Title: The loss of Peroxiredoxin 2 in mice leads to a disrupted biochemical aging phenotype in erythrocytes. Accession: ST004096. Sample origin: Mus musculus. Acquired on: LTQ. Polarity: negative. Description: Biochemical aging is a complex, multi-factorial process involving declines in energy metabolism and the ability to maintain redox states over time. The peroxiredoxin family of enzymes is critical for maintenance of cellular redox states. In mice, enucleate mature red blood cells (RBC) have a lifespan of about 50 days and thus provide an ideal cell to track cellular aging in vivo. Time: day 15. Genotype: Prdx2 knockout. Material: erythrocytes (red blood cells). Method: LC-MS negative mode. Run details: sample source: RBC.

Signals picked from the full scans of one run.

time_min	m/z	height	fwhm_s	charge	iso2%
5.58	387.4	5.4e3	4	-	-
5.58	436.7	4.6e3	3	-	-
5.58	678.7	4.1e3	2	-	-
5.59	761.6	1.1e4	13	-	-
5.59	441.4	9.6e3	5	-	-
5.59	660.7	7.6e3	3	-	-
5.59	773.6	7.0e3	7	-	-
5.59	658.6	5.4e3	4	-	-
5.59	130.2	5.1e3	5	-	-
5.59	438.4	4.2e3	2	-	-
5.59	729.4	4.1e3	2	-	-
5.59	619.8	4.1e3	3	-	-
5.59	100.2	3.9e3	10	-	-
5.59	776.7	3.3e3	3	-	-
5.59	419.8	9.8e3	2	-	-
5.59	691.1	8.4e3	7	-	-
5.59	828.4	8.3e3	2	-	-
5.59	357.2	7.6e3	6	-	-
5.59	676.5	7.2e3	2	-	-
5.59	740.3	1.9e3	2	-	-
5.60	373.0	1.0e4	4	-	-
5.60	476.4	1.0e4	2	-	-
5.60	622.6	9.2e3	3	-	-
5.60	552.4	5.4e3	5	-	-
5.60	569.9	5.2e3	5	-	-
5.61	662.2	1.1e4	1	-	-
5.61	131.2	1.1e4	7	-	-
5.61	878.3	1.0e4	7	-	-
5.61	528.1	1.0e4	3	-	-
5.61	967.7	9.9e3	2	-	-
5.61	411.1	9.6e3	2	-	-
5.61	394.6	9.4e3	2	-	-
5.61	200.3	8.9e3	5	-	-
5.61	508.3	8.2e3	6	-	-
5.61	881.7	7.8e3	9	-	-
5.61	385.3	5.5e3	2	-	-
5.61	530.3	5.2e3	4	-	-
5.61	725.4	4.8e3	6	-	-
5.61	611.4	3.6e3	5	-	-
5.62	221.2	1.2e4	2	-	-
5.62	854.6	1.2e4	2	-	-
5.62	231.1	1.1e4	3	-	-
5.62	709.2	8.7e3	2	-	-
5.62	590.2	7.7e3	2	-	-
5.62	728.6	3.6e3	3	-	-
5.62	162.2	1.2e4	3	-	-
5.62	690.0	1.1e4	3	-	-
5.62	721.7	1.1e4	4	-	-
5.62	156.4	1.0e4	2	-	-
5.62	816.1	9.1e3	3	-	-
5.62	337.3	8.8e3	2	-	-
5.62	408.7	8.3e3	4	-	-
5.62	371.4	8.2e3	3	-	-
5.62	818.4	8.2e3	6	-	-
5.62	582.8	8.2e3	4	-	-
5.62	493.3	7.9e3	4	-	-
5.62	391.4	7.8e3	4	-	-
5.62	428.3	7.4e3	3	-	-
5.62	451.6	6.5e3	8	-	-
5.62	670.0	4.9e3	4	-	-
5.62	196.1	4.8e3	15	-	-
5.62	682.8	4.0e3	5	-	-
5.63	539.5	1.2e4	2	-	-
5.63	140.2	1.1e4	3	-	-
5.63	868.4	1.1e4	4	-	-
5.63	723.5	9.8e3	6	1	-
5.63	432.4	9.7e3	2	-	-
5.63	148.2	9.4e3	3	-	-
5.63	410.4	9.4e3	2	-	-
5.63	138.2	9.2e3	2	-	-
5.63	586.9	8.6e3	2	-	-
5.63	240.2	8.6e3	4	-	-
5.63	562.4	8.5e3	4	-	-
5.63	616.5	8.2e3	4	-	-
5.63	732.5	7.3e3	6	-	-
5.63	617.4	6.1e3	2	-	-
5.63	384.3	5.0e3	9	-	-
5.63	768.5	4.1e3	3	-	-
5.63	575.3	4.1e3	3	-	-
5.63	630.3	3.2e3	4	-	-
5.63	722.5	1.1e4	3	-	-
5.63	478.4	1.1e4	4	-	-
5.63	694.5	1.0e4	4	-	-
5.63	504.3	1.0e4	3	-	-
5.63	484.1	9.6e3	7	-	-
5.63	687.1	9.1e3	3	-	-
5.63	188.2	7.9e3	8	-	-
5.63	505.7	6.9e3	4	-	-
5.63	572.9	6.1e3	4	-	-
5.63	631.6	5.0e3	3	-	-
5.64	784.4	1.1e4	3	-	-
5.64	793.7	9.6e3	3	-	-
5.64	762.5	8.5e3	4	-	-
5.64	132.2	8.2e3	2	-	-
5.64	872.5	7.1e3	9	-	-
5.64	480.5	6.0e3	4	-	-
5.64	194.4	5.8e3	1	-	-
5.64	535.0	4.2e3	4	-	-
5.64	434.4	4.1e3	5	-	-
5.65	477.3	8.3e3	4	-	-
5.65	681.9	6.7e3	2	-	-
5.65	710.5	6.1e3	2	-	-
5.65	523.8	3.9e3	5	-	-
5.65	220.1	2.7e3	2	-	-
5.66	679.9	9.5e3	4	-	-
5.66	614.7	8.4e3	3	-	-
5.66	341.3	8.3e3	5	-	-
5.66	357.2	7.7e3	8	-	-
5.66	708.6	7.6e3	2	-	-
5.66	890.7	6.8e3	1	-	-
5.66	389.0	5.6e3	2	-	-
5.66	933.6	5.2e3	5	-	-
5.66	540.6	4.3e3	3	-	-
5.66	688.4	3.9e3	2	-	-
5.66	498.2	3.4e3	3	-	-
5.66	618.5	3.3e3	2	-	-
5.66	228.3	1.1e4	6	-	-
5.66	258.9	1.1e4	6	-	-
5.66	356.8	9.4e3	3	-	-
5.66	505.3	8.8e3	8	-	-
5.66	465.2	8.2e3	2	-	-
5.66	463.7	7.3e3	3	-	-
5.66	430.5	7.3e3	2	-	-
5.66	398.4	7.1e3	2	-	-
5.66	689.5	6.7e3	2	-	-
5.66	691.3	6.5e3	5	-	-
5.66	217.0	4.5e3	3	-	-
5.66	289.3	4.2e3	5	-	-
5.66	247.2	3.7e3	6	-	-
5.66	851.3	3.3e3	3	-	-
5.67	819.3	1.1e4	2	-	-
5.67	859.4	9.4e3	2	-	-
5.67	353.4	8.3e3	2	-	-
5.67	348.4	7.5e3	2	-	-
5.67	610.8	6.8e3	5	-	-
5.67	845.9	6.7e3	4	-	-
5.67	502.2	6.7e3	2	-	-
5.67	352.4	6.3e3	17	-	-
5.67	903.7	6.3e3	11	1	-
5.67	884.9	5.8e3	3	-	-
5.67	426.6	4.9e3	2	-	-
5.67	511.4	2.5e3	3	-	-
5.68	261.4	9.3e3	3	-	-
5.68	817.5	7.8e3	2	-	-
5.68	877.5	6.6e3	8	-	-
5.68	203.2	6.0e3	2	-	-
5.68	569.9	5.1e3	3	-	-
5.68	462.5	4.4e3	4	-	-
5.68	696.5	2.9e3	3	-	-
5.68	211.2	9.9e3	56	-	-
5.68	420.5	9.6e3	10	-	-
5.68	399.1	9.3e3	3	-	-
5.68	700.3	4.9e3	5	-	-
5.68	849.1	4.8e3	2	-	-
5.68	377.3	4.7e3	5	-	-
5.68	376.1	4.5e3	2	-	-
5.68	209.0	4.5e3	4	-	-
5.68	535.6	4.5e3	5	-	-
5.68	226.3	4.4e3	34	-	-
5.68	853.4	3.4e3	2	-	-
5.69	141.2	8.7e3	7	-	-
5.69	312.4	8.4e3	2	-	-
5.69	304.3	4.1e3	5	-	-
5.69	675.2	3.1e3	6	-	-
5.69	811.5	2.7e3	3	-	-
5.69	852.3	2.5e3	4	-	-
5.70	495.3	1.0e4	3	-	-
5.70	529.4	7.8e3	1	-	-
5.70	527.4	6.2e3	6	-	-
5.70	421.5	5.0e3	2	-	-
5.70	838.5	4.8e3	14	-	-
5.70	378.6	4.5e3	7	-	-
5.70	652.5	4.2e3	4	-	-
5.70	582.4	3.8e3	5	-	-
5.70	263.3	3.6e3	15	-	-
5.70	858.9	1.1e4	8	-	-
5.70	469.1	9.6e3	4	-	-
5.70	855.2	9.3e3	3	-	-
5.70	206.2	6.3e3	15	-	-
5.70	424.4	5.5e3	7	-	-
5.70	594.2	5.4e3	3	-	-
5.70	111.1	5.3e3	4	-	-
5.70	412.5	4.8e3	7	-	-
5.70	828.5	3.9e3	3	-	-
5.70	597.7	3.8e3	2	-	-
5.70	824.6	3.8e3	7	-	-
5.70	216.2	3.4e3	7	-	-
5.70	658.8	3.1e3	5	-	-
5.70	266.4	2.3e3	2	-	-
5.71	373.3	1.0e4	6	-	-
5.71	315.2	9.0e3	3	-	-
5.71	883.1	7.1e3	5	-	-
5.71	291.2	6.5e3	6	-	-
5.71	483.2	6.0e3	4	-	-
5.71	397.4	5.6e3	3	-	-
5.71	868.0	5.5e3	6	-	-
5.71	878.7	3.1e3	3	-	-
5.71	238.3	2.7e3	5	-	-
5.72	187.2	1.1e4	46	-	-
5.72	369.3	9.5e3	5	-	-
